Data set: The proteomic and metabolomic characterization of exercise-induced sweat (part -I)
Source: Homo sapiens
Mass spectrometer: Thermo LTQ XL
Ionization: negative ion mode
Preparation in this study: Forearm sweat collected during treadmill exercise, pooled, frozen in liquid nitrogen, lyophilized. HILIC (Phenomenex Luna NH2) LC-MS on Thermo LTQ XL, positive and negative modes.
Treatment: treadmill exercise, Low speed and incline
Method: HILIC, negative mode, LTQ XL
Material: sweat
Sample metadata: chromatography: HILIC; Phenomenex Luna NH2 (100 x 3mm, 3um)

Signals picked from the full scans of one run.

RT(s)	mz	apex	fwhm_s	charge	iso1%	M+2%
344	121.030	1.7e4	2	-	-	-
522	166.015	1.7e4	1	-	-	-
529	118.051	1.5e4	1	-	-	-
572	107.026	1.7e4	3	-	-	-
581	128.036	1.6e4	2	-	-	-
588	145.052	1.6e4	2	-	-	-
591	166.015	1.7e4	2	-	-	-
617	118.051	1.4e4	2	-	-	-
617	122.037	1.5e4	2	-	-	-
625	111.021	1.4e4	1	-	-	-
628	118.052	1.6e4	3	-	-	-
639	108.021	1.7e4	2	-	-	-
649	172.830	1.5e4	2	-	-	-
651	125.036	1.7e4	2	-	-	-
658	178.949	1.7e4	2	-	-	-
675	103.016	1.6e4	4	-	-	-
678	103.015	1.7e4	2	-	-	-
684	125.036	1.5e4	3	-	-	-
686	110.036	1.7e4	2	-	-	-
686	103.015	1.5e4	2	-	-	-
692	123.020	1.6e4	2	-	-	-
693	129.031	1.6e4	2	-	-	-
700	107.036	1.7e4	1	-	-	-
708	122.037	1.4e4	1	-	-	-
716	111.020	1.5e4	4	-	-	-
739	136.052	1.6e4	2	-	-	-
760	166.014	1.7e4	1	-	-	-
